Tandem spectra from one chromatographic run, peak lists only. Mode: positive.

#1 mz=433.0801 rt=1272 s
73.0466 = 71, 91.0572 = 999, 93.0367 = 108, 114.0728 = 75, 167.0891 = 60, 169.0679 = 981, 268.9782 = 316, 285.0095 = 551, 286.9890 = 234, 303.0201 = 333, 305.0028 = 55, 323.1378 = 100, 345.0097 = 435, 433.0793 = 223

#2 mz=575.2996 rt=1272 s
233.1534 = 126, 247.1332 = 125, 403.1533 = 56, 431.1488 = 117, 455.3356 = 77, 487.2121 = 192, 488.2161 = 56, 505.2368 = 54, 519.2493 = 114, 519.3265 = 999, 520.3299 = 358, 547.3245 = 52, 560.2972 = 85, 561.2855 = 69

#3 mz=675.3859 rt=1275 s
473.2661 = 206, 529.3458 = 999, 530.3492 = 533, 557.3428 = 156, 572.3310 = 680, 573.3364 = 447, 574.3406 = 125, 587.2632 = 127, 587.3572 = 884, 588.3601 = 564, 589.3721 = 849, 590.3763 = 480, 615.3903 = 191, 616.3948 = 133

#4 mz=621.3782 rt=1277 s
233.1538 = 227, 314.1857 = 67, 391.2630 = 181, 393.2055 = 78, 395.2219 = 207, 435.2524 = 75, 449.2688 = 161, 451.2333 = 71, 451.2844 = 999, 452.2877 = 216, 491.3157 = 109, 505.3315 = 199, 506.3355 = 61, 507.3475 = 108

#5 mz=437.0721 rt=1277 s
91.0557 = 42, 268.9786 = 999, 272.9731 = 52, 285.0099 = 220, 286.9892 = 885, 288.9685 = 146, 290.9471 = 30, 303.0204 = 113, 304.9997 = 471, 343.0292 = 38, 345.0098 = 147, 361.0413 = 981, 363.0199 = 30, 379.0517 = 174

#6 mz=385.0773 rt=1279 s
117.0698 = 48, 266.9992 = 20, 268.9785 = 230, 272.9729 = 21, 285.0097 = 213, 286.9891 = 157, 288.9683 = 19, 303.0204 = 137, 304.9993 = 45, 345.0113 = 20, 361.0399 = 55, 369.0443 = 54, 383.0617 = 66, 385.0774 = 999

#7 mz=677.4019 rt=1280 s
136.0123 = 37, 169.0463 = 32, 213.0369 = 179, 223.0561 = 31, 255.0838 = 116, 397.1831 = 111, 423.3251 = 999, 424.3335 = 53, 445.3076 = 285, 463.3257 = 44, 559.3372 = 134, 591.3647 = 122, 617.4012 = 31, 635.3749 = 73

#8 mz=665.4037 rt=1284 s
121.0402 = 23, 155.1805 = 22, 167.0314 = 164, 185.0203 = 26, 195.1037 = 24, 204.1883 = 26, 233.1538 = 34, 249.1849 = 999, 250.1892 = 101, 271.1668 = 83, 311.2950 = 33, 385.1985 = 358, 386.2052 = 24, 417.2235 = 152

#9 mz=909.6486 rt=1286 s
77.9698 = 849, 169.8016 = 680, 258.3197 = 751, 303.0829 = 728, 398.4355 = 999, 483.1776 = 820, 503.3913 = 771

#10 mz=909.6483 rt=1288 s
54.0155 = 756, 77.0154 = 999, 103.0693 = 841, 129.9849 = 777, 145.9902 = 785, 192.1195 = 808, 318.0701 = 974, 331.0388 = 921, 344.9855 = 872, 374.1589 = 842, 405.8965 = 900, 738.2165 = 945

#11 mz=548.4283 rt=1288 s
233.1535 = 92, 250.1776 = 383, 251.1808 = 53, 321.2381 = 50, 353.2688 = 26, 419.2599 = 24, 424.0449 = 13, 433.2364 = 86, 451.2571 = 24, 501.3376 = 14, 507.3105 = 211, 530.4285 = 19, 536.0011 = 13, 548.4294 = 999

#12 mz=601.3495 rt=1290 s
323.1621 = 30, 382.1144 = 38, 382.1337 = 41, 382.1753 = 999, 383.1785 = 193, 489.2279 = 24, 513.2758 = 21, 545.2878 = 82, 546.2920 = 30, 569.2125 = 27, 569.2542 = 51, 569.3433 = 456, 570.3465 = 185

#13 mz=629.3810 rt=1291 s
456.2269 = 111, 529.3094 = 54, 543.3452 = 209, 544.3658 = 169, 555.2404 = 127, 555.3270 = 999, 556.2448 = 86, 556.3298 = 763, 557.3340 = 142, 587.2631 = 138, 587.3565 = 914, 588.2661 = 86, 588.3599 = 670, 589.3618 = 156

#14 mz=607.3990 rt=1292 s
131.8942 = 117, 135.8946 = 113, 149.9848 = 119, 185.0941 = 108, 187.1113 = 170, 223.8355 = 109, 233.1550 = 224, 278.1010 = 159, 327.1805 = 221, 352.6695 = 114, 416.0409 = 119, 437.2776 = 125, 565.3321 = 999, 566.4628 = 119

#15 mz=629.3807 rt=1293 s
333.1726 = 35, 543.2795 = 33, 543.3623 = 217, 544.3668 = 104, 555.2411 = 125, 555.3278 = 999, 556.2451 = 59, 556.3318 = 388, 557.3350 = 42, 573.3420 = 43, 587.2625 = 133, 587.3576 = 865, 588.3604 = 393, 589.3591 = 36

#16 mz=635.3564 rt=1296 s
249.1864 = 93, 299.1643 = 42, 313.1763 = 285, 314.1856 = 266, 329.1400 = 83, 331.1920 = 61, 449.1584 = 269, 487.2238 = 38, 505.2370 = 344, 519.3115 = 99, 561.3032 = 125, 575.2292 = 128, 575.3212 = 999, 592.3219 = 59

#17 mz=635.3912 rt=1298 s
241.1563 = 65, 249.1849 = 704, 250.1883 = 399, 271.1307 = 62, 299.1614 = 125, 300.1660 = 87, 313.1774 = 155, 314.1850 = 999, 315.1886 = 600, 329.1360 = 396, 330.1394 = 285, 371.1827 = 49, 387.2142 = 61, 388.2179 = 59

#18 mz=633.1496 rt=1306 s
181.0470 = 88, 195.0256 = 137, 210.0499 = 627, 249.1845 = 235, 382.1744 = 570, 384.1901 = 257, 385.1999 = 142, 427.2125 = 159, 445.3165 = 92, 461.3124 = 105, 545.3031 = 119, 569.3416 = 579, 601.2734 = 110, 601.3714 = 999

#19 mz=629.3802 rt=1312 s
323.1602 = 247, 324.1646 = 288, 368.1584 = 361, 369.1629 = 385, 410.2068 = 534, 411.2098 = 794, 484.3362 = 122, 528.3270 = 92, 544.3467 = 330, 555.3187 = 118, 556.3113 = 999, 570.3448 = 178, 588.3375 = 748, 598.3584 = 378

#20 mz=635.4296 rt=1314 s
68.0177 = 60, 75.8733 = 62, 249.1853 = 171, 270.0051 = 64, 275.1966 = 54, 299.1630 = 151, 313.1803 = 86, 314.1849 = 999, 327.1837 = 56, 349.2203 = 114

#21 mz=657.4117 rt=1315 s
101.0599 = 47, 171.0626 = 39, 485.3515 = 46, 529.3456 = 48, 555.2401 = 103, 555.3263 = 999, 556.3290 = 225, 565.0351 = 34, 571.3940 = 136, 573.3373 = 148, 615.2881 = 70, 615.3892 = 467, 616.3939 = 124

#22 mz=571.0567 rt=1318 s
91.0574 = 147, 93.0365 = 67, 169.0680 = 999, 344.9765 = 605, 346.9550 = 41, 402.9640 = 858, 404.9425 = 98, 418.9947 = 170, 420.9746 = 97, 422.9874 = 245, 440.9976 = 69, 460.9874 = 63, 477.0156 = 205, 495.0257 = 203

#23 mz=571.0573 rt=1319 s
91.0573 = 148, 169.0678 = 999, 344.9763 = 575, 346.9597 = 55, 402.9638 = 886, 404.9496 = 81, 418.9937 = 164, 420.9839 = 85, 422.9876 = 226, 427.2361 = 64, 460.9973 = 73, 477.0284 = 193, 495.0272 = 157, 529.3117 = 76

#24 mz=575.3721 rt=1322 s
455.3370 = 27, 459.2529 = 133, 487.2327 = 56, 487.2634 = 85, 487.3207 = 999, 515.2197 = 34, 515.2544 = 70, 515.3318 = 662

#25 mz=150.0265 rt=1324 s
65.0381 = 5, 66.0415 = 10, 94.0366 = 7, 112.0471 = 7, 121.0281 = 20, 122.0314 = 130, 150.0264 = 999

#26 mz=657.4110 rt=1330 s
351.1926 = 224, 352.2003 = 181, 369.2046 = 163, 396.1898 = 321, 438.2373 = 609, 439.2411 = 192, 529.3281 = 535, 530.3313 = 164, 555.3073 = 999, 556.3105 = 377, 571.3755 = 908, 572.3961 = 308, 597.3735 = 293, 615.3866 = 462

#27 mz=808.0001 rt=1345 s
175.9883 = 999, 245.9368 = 429, 299.9272 = 556, 319.9335 = 814, 339.9402 = 322, 348.9749 = 318, 359.9459 = 590, 431.9490 = 541, 451.9527 = 469, 471.9605 = 313, 523.9556 = 404, 543.9609 = 736, 563.9661 = 562, 676.0078 = 467

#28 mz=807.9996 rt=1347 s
175.9882 = 999, 245.9370 = 566, 299.9274 = 644, 319.9333 = 840, 328.9667 = 328, 339.9397 = 354, 359.9456 = 683, 431.9467 = 520, 451.9527 = 563, 471.9603 = 330, 523.9717 = 433, 543.9790 = 734, 563.9878 = 544, 676.0135 = 551

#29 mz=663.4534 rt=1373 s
327.0778 = 48, 383.1403 = 258, 439.2026 = 718, 495.2652 = 999, 551.3283 = 65

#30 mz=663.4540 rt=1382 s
327.0762 = 29, 363.1727 = 24, 383.1405 = 276, 439.2029 = 756, 495.2656 = 999, 551.3276 = 60

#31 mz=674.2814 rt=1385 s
91.0541 = 36, 268.9786 = 725, 272.9760 = 38, 285.0098 = 297, 286.9891 = 755, 288.9682 = 122, 303.0208 = 185, 304.9997 = 406, 343.0326 = 55, 345.0078 = 112, 361.0412 = 999, 363.0212 = 27, 379.0520 = 214, 385.0776 = 244

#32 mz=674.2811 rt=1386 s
60.0166 = 40, 257.8152 = 41, 268.9780 = 851, 285.0091 = 247, 286.9889 = 693, 288.9680 = 119, 303.0209 = 125, 304.9995 = 430, 343.0335 = 75, 345.0086 = 189, 361.0406 = 999, 379.0525 = 151, 385.0768 = 240, 537.2791 = 38

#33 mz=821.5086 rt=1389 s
69.8856 = 26, 86.9516 = 24, 106.0512 = 26, 115.0602 = 27, 141.1276 = 33, 194.2260 = 30, 261.1367 = 28, 273.7985 = 30, 349.2352 = 993, 439.1985 = 147, 487.3254 = 28, 495.2637 = 999

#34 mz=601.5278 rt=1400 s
56.0611 = 53, 64.9948 = 50, 177.1890 = 48, 264.1931 = 549, 360.3243 = 54, 513.1157 = 61, 569.4326 = 115, 569.5208 = 999, 570.5225 = 93, 582.6375 = 50

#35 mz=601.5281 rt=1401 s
54.9885 = 41, 107.8716 = 41, 115.8961 = 40, 167.8378 = 43, 168.0101 = 41, 192.1523 = 46, 261.7594 = 43, 264.1929 = 596, 360.3256 = 49, 494.7771 = 41, 569.5020 = 999, 570.5058 = 230, 591.1638 = 43, 599.4222 = 44

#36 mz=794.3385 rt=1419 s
152.0619 = 371, 153.0698 = 999, 167.0854 = 291, 268.9784 = 171, 288.9680 = 282, 345.0094 = 450, 346.9892 = 134, 369.0456 = 190, 405.0092 = 248, 421.0408 = 606, 423.0200 = 685, 441.0305 = 743, 459.0403 = 145, 463.0875 = 205

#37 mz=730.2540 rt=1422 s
91.0572 = 791, 167.0556 = 502, 225.0432 = 173, 239.0949 = 641, 243.0867 = 174, 268.9776 = 277, 285.0099 = 488, 286.9906 = 204, 299.0631 = 999, 299.0961 = 331, 303.0213 = 271, 344.9759 = 270, 355.0701 = 642, 418.9951 = 505

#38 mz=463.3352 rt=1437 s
62.0692 = 46, 107.0178 = 56, 116.8890 = 52, 218.7742 = 52, 235.7685 = 48, 239.0825 = 153, 251.0814 = 999, 253.0040 = 53, 283.0686 = 54, 321.1949 = 59, 350.1989 = 485, 351.2059 = 621, 363.2066 = 196, 364.2089 = 622

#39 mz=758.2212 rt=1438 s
91.0571 = 398, 149.0440 = 174, 167.0554 = 523, 225.0421 = 220, 239.0953 = 452, 281.0529 = 107, 285.0111 = 123, 299.0619 = 999, 344.9759 = 262, 355.0706 = 149, 359.0277 = 639, 473.2155 = 64, 622.3374 = 69, 687.4575 = 71

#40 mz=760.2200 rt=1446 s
91.0572 = 768, 149.0454 = 266, 167.0557 = 752, 169.0515 = 150, 225.0424 = 217, 239.0952 = 358, 299.0617 = 999, 300.0634 = 410, 301.0598 = 569, 344.9797 = 193, 346.9759 = 221, 359.0297 = 429, 360.0287 = 242, 361.0259 = 420

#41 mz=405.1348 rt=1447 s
115.9638 = 710, 128.0005 = 88, 133.9745 = 999, 143.0003 = 99, 145.0156 = 297, 155.0365 = 104, 155.9953 = 188, 156.9904 = 150, 161.0102 = 99, 173.0470 = 117, 211.0989 = 136, 213.9313 = 173, 231.9419 = 283, 241.1091 = 91

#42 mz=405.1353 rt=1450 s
115.9640 = 688, 128.0004 = 87, 130.9999 = 83, 133.9747 = 999, 143.0000 = 86, 145.0158 = 305, 155.0364 = 84, 155.9953 = 201, 156.9907 = 141, 161.0108 = 107, 173.0471 = 122, 211.0990 = 138, 213.9314 = 157, 231.9421 = 286

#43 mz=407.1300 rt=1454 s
115.9638 = 97, 117.9593 = 716, 129.9959 = 107, 133.9745 = 204, 135.9699 = 999, 147.0111 = 265, 157.0323 = 91, 157.9906 = 241, 158.9857 = 106, 163.0054 = 95, 175.0422 = 131, 213.0944 = 143, 215.9264 = 135, 233.9372 = 299

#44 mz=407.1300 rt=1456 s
115.9640 = 143, 117.9594 = 665, 132.9955 = 80, 133.9744 = 171, 135.9700 = 999, 144.9954 = 118, 147.0112 = 271, 157.9907 = 171, 158.9862 = 152, 163.0062 = 110, 175.0418 = 140, 213.0944 = 130, 215.9264 = 145, 233.9377 = 272

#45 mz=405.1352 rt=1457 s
115.9640 = 731, 128.0004 = 90, 133.9747 = 999, 143.0002 = 107, 145.0159 = 298, 155.0366 = 78, 155.9955 = 191, 156.9907 = 167, 161.0109 = 88, 173.0472 = 120, 211.0991 = 110, 213.9314 = 145, 231.9423 = 284, 241.1099 = 77

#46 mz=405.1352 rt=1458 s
115.9639 = 706, 128.0004 = 77, 131.0000 = 81, 133.9746 = 999, 143.0001 = 105, 145.0157 = 330, 155.9954 = 219, 156.9906 = 189, 161.0105 = 87, 173.0471 = 120, 211.0990 = 146, 213.9312 = 149, 231.9420 = 279, 241.1101 = 73

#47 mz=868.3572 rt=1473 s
153.0697 = 340, 169.0677 = 487, 177.0725 = 125, 227.0883 = 223, 229.0677 = 999, 245.0999 = 144, 247.0787 = 241, 344.9789 = 345, 345.0122 = 329, 346.9551 = 163, 402.9961 = 149, 419.0309 = 178, 421.0069 = 320, 495.0582 = 124

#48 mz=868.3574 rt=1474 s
152.0614 = 151, 153.0698 = 405, 169.0677 = 474, 227.0888 = 223, 229.0675 = 999, 245.0995 = 255, 247.0785 = 309, 344.9790 = 421, 345.0125 = 305, 346.9545 = 240, 403.0020 = 154, 419.0352 = 146, 421.0064 = 310, 495.0718 = 179

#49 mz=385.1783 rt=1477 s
63.8916 = 45, 72.9100 = 63, 84.8785 = 48, 85.0354 = 42, 86.8830 = 43, 117.1359 = 47, 120.8396 = 49, 142.9381 = 52, 149.9360 = 49, 202.1621 = 54, 234.2401 = 46, 332.3982 = 48, 333.7177 = 49, 385.1832 = 999

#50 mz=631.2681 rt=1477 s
142.9387 = 109, 164.9209 = 27, 311.1255 = 233, 343.1309 = 999, 361.1408 = 100

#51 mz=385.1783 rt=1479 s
79.9825 = 34, 96.0211 = 29, 106.1092 = 29, 118.0005 = 32, 142.9383 = 109, 257.0572 = 33, 273.0569 = 34, 314.1482 = 28, 385.1833 = 999

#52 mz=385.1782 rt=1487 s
54.0452 = 14, 60.0407 = 13, 61.8851 = 13, 65.9239 = 14, 157.9805 = 13, 191.9398 = 16, 275.7949 = 14, 293.1925 = 14, 352.3628 = 14, 385.1814 = 999

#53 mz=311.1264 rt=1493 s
62.0461 = 31, 73.9319 = 28, 90.9094 = 31, 131.0001 = 125, 142.9384 = 999, 149.0107 = 69, 160.9490 = 71, 177.2012 = 28, 209.1172 = 166, 214.9109 = 44, 221.9667 = 27, 237.1112 = 131, 290.9840 = 29, 311.1268 = 213

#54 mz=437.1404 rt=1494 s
193.0159 = 219, 205.0523 = 146, 217.0527 = 144, 218.0604 = 419, 219.0679 = 981, 231.0681 = 356, 232.0758 = 999, 233.0834 = 328, 246.0915 = 239, 273.1153 = 167, 274.1228 = 194, 311.0249 = 243, 409.1185 = 179, 432.1349 = 346

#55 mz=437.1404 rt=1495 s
193.0157 = 211, 205.0521 = 177, 218.0605 = 427, 219.0679 = 999, 231.0679 = 389, 232.0757 = 999, 233.0836 = 315, 235.0630 = 153, 246.0914 = 191, 273.1154 = 161, 274.1228 = 213, 311.0248 = 245, 409.1176 = 162, 432.1347 = 398

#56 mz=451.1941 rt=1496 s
116.9721 = 189, 218.0610 = 285, 219.0669 = 216, 231.0677 = 270, 232.0758 = 527, 233.0828 = 245, 246.0910 = 195, 287.9591 = 437, 311.0253 = 205, 328.9865 = 345, 340.0633 = 218, 353.0712 = 999, 428.1372 = 207, 446.1499 = 783

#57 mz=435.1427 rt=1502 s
68.9021 = 31, 269.0994 = 85, 334.3871 = 32, 349.0596 = 43, 351.0748 = 80, 365.0756 = 48, 367.0655 = 122, 369.0805 = 352, 379.0905 = 54, 387.0946 = 81, 389.1067 = 223, 407.1178 = 999, 412.1228 = 180, 430.1338 = 209

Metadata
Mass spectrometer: Q Exactive
Study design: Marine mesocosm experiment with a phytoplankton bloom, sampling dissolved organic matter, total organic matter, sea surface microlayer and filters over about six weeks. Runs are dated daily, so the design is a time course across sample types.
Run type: blank
Project: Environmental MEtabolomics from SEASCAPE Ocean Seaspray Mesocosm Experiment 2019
